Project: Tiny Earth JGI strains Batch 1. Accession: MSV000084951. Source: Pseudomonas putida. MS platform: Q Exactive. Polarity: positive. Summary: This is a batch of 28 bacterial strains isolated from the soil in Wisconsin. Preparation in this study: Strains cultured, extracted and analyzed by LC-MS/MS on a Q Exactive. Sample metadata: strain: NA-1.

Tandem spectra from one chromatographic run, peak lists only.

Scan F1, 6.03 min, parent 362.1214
70.066 63; 106.049 15; 181.098 100; 229.155 41; 231.161 10; 248.074 15; 255.066 12; 257.080 19; 285.059 34; 303.069 28

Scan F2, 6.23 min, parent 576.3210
70.066 100; 71.069 14; 120.081 26; 217.134 23; 218.138 21; 245.129 15; 331.162 15; 332.165 14; 429.218 20; 576.321 45

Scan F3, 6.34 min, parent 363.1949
56.050 12; 70.066 100; 71.069 34; 104.053 11; 106.049 36; 229.155 44; 230.159 87; 231.161 10; 232.163 14; 363.194 21

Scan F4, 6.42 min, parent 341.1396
70.066 10; 98.976 88; 116.986 38; 134.997 10; 285.113 13; 303.123 6; 309.112 19; 327.124 100

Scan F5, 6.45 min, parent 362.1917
56.050 13; 70.066 100; 71.069 10; 104.053 13; 106.049 32; 203.102 9; 229.155 98; 230.159 16; 231.161 24; 362.190 15

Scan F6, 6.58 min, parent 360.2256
56.050 10; 61.012 4; 70.066 81; 104.054 39; 181.098 4; 201.106 10; 229.101 8; 229.155 100

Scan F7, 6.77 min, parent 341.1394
56.966 4; 70.066 4; 98.976 90; 116.987 41; 134.997 11; 285.113 10; 309.112 18; 327.124 100

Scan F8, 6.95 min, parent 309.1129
70.066 32; 98.976 100; 116.987 56; 129.103 3; 134.997 22; 285.113 11; 303.123 6; 309.108 24

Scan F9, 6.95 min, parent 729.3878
98.976 29; 116.986 9; 285.113 3; 309.112 20; 327.124 100; 345.134 24; 519.252 11

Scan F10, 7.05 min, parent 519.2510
70.066 7; 98.976 50; 116.986 21; 285.112 7; 309.112 20; 327.124 100; 345.134 21

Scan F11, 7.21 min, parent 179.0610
98.976 21; 104.964 96; 119.020 50; 122.974 36; 132.959 92; 133.035 89; 146.974 46; 150.969 100; 151.046 23; 164.985 37

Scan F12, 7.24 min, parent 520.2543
70.066 22; 98.976 96; 116.987 40; 309.112 19; 310.116 23; 327.123 98; 328.127 100; 345.134 20; 475.728 21; 511.719 29

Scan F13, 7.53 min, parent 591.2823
70.066 14; 285.113 6; 335.140 8; 353.150 11; 363.135 6; 364.117 16; 381.145 3; 382.130 3; 563.288 9; 591.284 100

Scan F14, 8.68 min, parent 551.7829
70.066 41; 120.082 4; 183.149 7; 195.075 4; 217.082 5; 229.155 9; 296.138 11; 324.133 4; 342.143 30; 439.197 100

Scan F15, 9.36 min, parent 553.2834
70.066 100; 86.097 35; 183.150 27; 184.153 14; 211.145 32; 212.148 22; 229.155 87; 230.159 54; 440.200 37; 553.284 66

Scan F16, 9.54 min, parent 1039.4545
411.797 3; 517.247 11; 600.215 3; 637.813 3; 664.314 3; 844.338 2; 924.433 18; 946.477 3; 950.459 3; 1039.458 100

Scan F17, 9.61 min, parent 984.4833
70.066 44; 147.045 31; 155.082 44; 183.150 38; 230.114 35; 244.098 13; 252.134 20; 337.225 44; 365.220 55; 594.327 100

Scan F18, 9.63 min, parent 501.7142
70.066 100; 120.081 4; 133.061 8; 155.082 8; 183.150 7; 213.088 13; 230.114 86; 231.118 10; 337.224 9; 365.219 8

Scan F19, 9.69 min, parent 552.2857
70.066 100; 86.097 25; 98.061 3; 155.082 4; 183.150 31; 211.145 30; 229.155 57

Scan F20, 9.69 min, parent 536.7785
70.066 100; 136.076 5; 155.082 9; 183.150 9; 196.134 8; 212.104 12; 229.155 25; 284.125 10; 301.151 13; 337.224 6

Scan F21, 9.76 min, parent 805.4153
70.066 80; 86.097 4; 127.087 3; 155.082 31; 229.155 73; 248.129 16; 276.124 27; 286.176 18; 383.230 100; 528.500 4

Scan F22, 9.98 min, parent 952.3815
70.066 42; 86.097 38; 183.150 65; 211.145 100; 306.218 51; 317.974 83; 343.006 55; 357.022 29; 401.012 64; 534.367 68

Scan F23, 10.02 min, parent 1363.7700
122.037 5; 197.934 4; 410.751 6; 586.242 6; 699.314 18; 700.319 29; 812.395 56; 813.401 100; 1027.708 6

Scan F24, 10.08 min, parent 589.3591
70.066 30; 86.097 5; 266.137 5; 333.216 16; 349.211 6; 379.222 49; 446.263 15; 461.274 7; 476.274 100; 589.359 86

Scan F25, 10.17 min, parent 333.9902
70.066 9; 130.066 100; 289.010 37; 307.020 3; 333.990 19

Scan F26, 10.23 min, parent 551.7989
70.066 50; 86.097 22; 183.150 20; 211.145 37; 229.155 100; 230.114 8; 324.229 21; 342.239 11; 439.293 4

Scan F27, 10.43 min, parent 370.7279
70.066 100; 71.069 3; 73.048 14; 91.058 22; 120.081 3; 229.155 15; 268.178 5; 285.010 25; 299.062 4; 355.071 17

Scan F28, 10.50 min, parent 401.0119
70.066 17; 116.071 7; 299.963 6; 311.964 10; 313.979 8; 317.974 100; 324.995 12; 343.006 40; 357.021 36; 401.012 35

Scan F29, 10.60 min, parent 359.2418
70.066 61; 86.097 14; 98.976 14; 166.062 9; 229.155 11; 299.107 11; 317.118 100; 335.129 28; 336.678 4; 359.241 19

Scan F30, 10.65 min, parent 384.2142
70.066 100; 211.087 29; 215.140 10; 223.087 64; 267.135 15; 366.125 12

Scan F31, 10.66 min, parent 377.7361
70.066 100; 71.069 3; 86.097 4; 183.150 4; 225.171 4; 229.155 20; 282.194 6; 289.010 13

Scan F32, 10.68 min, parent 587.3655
70.066 100; 71.069 12; 86.097 23; 183.150 20; 184.153 9; 211.145 26; 212.148 9; 263.140 48; 264.144 34; 587.365 16

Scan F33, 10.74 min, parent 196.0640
98.976 100; 99.979 73; 116.987 31; 117.990 28; 120.045 21; 126.055 6; 134.997 15; 148.040 4; 157.044 5; 196.064 18

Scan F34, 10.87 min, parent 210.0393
57.034 55; 73.012 100; 91.022 79; 120.045 77; 192.028 40

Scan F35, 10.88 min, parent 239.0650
179.061 6; 207.056 100; 221.072 7; 225.066 58

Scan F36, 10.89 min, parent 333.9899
70.066 7; 148.151 3; 184.132 3; 278.793 4; 288.160 3; 289.010 100; 294.943 4; 307.020 16; 326.843 4; 333.991 36

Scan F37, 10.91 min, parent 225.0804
179.061 11; 207.056 100

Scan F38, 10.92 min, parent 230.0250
70.066 17; 71.069 6; 72.082 2; 135.876 2; 181.097 3; 182.101 26; 184.112 2; 203.025 2; 212.011 2; 230.025 100

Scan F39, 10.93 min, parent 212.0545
57.034 15; 70.066 3; 73.011 5; 75.007 26; 91.022 3; 93.018 18; 120.045 19; 122.061 10; 180.064 3; 212.055 100

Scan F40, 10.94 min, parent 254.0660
73.012 30; 117.018 7; 120.045 4; 192.029 5; 195.114 5; 210.059 5; 218.045 69; 236.056 3; 254.066 100

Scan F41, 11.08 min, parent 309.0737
70.066 15; 128.053 69; 146.028 21; 146.060 7; 172.043 98; 174.038 72; 206.031 9; 263.082 100; 281.093 47; 309.073 87

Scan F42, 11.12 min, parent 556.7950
70.066 100; 148.076 10; 155.082 15; 183.150 19; 213.088 9; 217.135 10; 230.114 51; 247.145 12; 275.140 12; 337.225 14

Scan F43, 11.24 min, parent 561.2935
70.066 100; 116.071 4; 120.081 4; 126.055 5; 227.119 5; 229.155 100; 255.113 5; 283.109 5; 317.215 3; 533.309 7

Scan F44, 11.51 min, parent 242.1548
56.050 5; 105.018 8; 120.045 9; 180.028 9; 190.033 11; 192.029 100; 192.038 14; 210.039 30; 224.055 25; 242.155 73

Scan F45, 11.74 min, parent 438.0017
70.066 15; 274.995 5; 289.010 100; 293.005 6; 294.942 4; 300.003 8; 301.009 4; 307.021 16; 333.990 77; 395.991 5

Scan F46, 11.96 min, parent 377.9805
70.066 13; 289.010 100; 301.010 6; 307.021 13; 333.989 17

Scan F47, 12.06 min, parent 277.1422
57.071 2; 70.066 4; 98.976 4; 116.986 3; 221.079 3; 227.737 2; 235.170 18; 245.129 9; 259.153 3; 277.142 100

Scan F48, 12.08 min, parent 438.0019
70.066 7; 274.994 4; 289.010 100; 293.005 6; 300.002 5; 301.010 6; 307.021 14; 333.990 55; 377.980 4; 395.990 4

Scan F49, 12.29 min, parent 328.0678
128.053 34; 129.057 23; 130.049 31; 131.052 19; 172.043 21; 173.047 23; 174.039 20; 191.036 25; 193.032 25; 328.067 100

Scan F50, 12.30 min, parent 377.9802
70.066 10; 289.010 100; 301.010 3; 307.020 19; 333.990 25

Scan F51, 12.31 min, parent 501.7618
70.066 100; 84.081 5; 155.082 10; 183.150 5; 230.114 44; 231.118 5; 361.193 5; 391.204 9; 474.278 22; 475.281 5

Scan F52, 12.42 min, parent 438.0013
70.066 8; 274.994 5; 289.010 100; 293.005 5; 300.002 7; 301.010 5; 307.021 15; 333.990 65; 352.000 4; 395.991 6

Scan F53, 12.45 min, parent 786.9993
70.066 5; 316.016 3; 317.974 57; 324.996 4; 343.006 30; 357.022 25; 401.012 100

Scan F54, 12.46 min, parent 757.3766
70.066 100; 155.082 3; 183.150 3; 199.108 12; 227.103 19; 229.119 7; 229.155 38; 267.134 8; 344.182 32

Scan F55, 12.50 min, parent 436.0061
70.066 21; 168.009 21; 175.064 13; 191.058 35; 274.145 20; 276.160 65; 287.015 100; 305.025 27; 331.995 88; 418.187 25

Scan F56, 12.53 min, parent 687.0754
70.066 17; 128.053 30; 172.044 17; 190.033 14; 277.032 18; 279.978 14; 325.068 100; 363.015 68; 381.026 35; 687.078 21

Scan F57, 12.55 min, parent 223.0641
73.048 4; 98.976 100; 116.987 49; 134.997 14; 177.008 23; 191.036 8; 195.018 4; 207.032 7; 209.013 8; 223.064 61

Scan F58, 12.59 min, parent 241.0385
57.071 12; 98.976 6; 211.028 25; 223.051 71; 225.043 6; 227.023 99; 227.040 32; 229.002 100; 229.020 19; 241.039 76

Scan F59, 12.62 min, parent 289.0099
82.066 5; 98.976 5; 160.072 4; 169.973 4; 257.033 5; 271.189 100; 274.976 8; 289.010 39

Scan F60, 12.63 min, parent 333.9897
70.066 5; 146.060 5; 276.932 4; 289.010 100; 293.005 4; 294.942 9; 300.002 7; 301.010 7; 307.021 16; 333.990 46
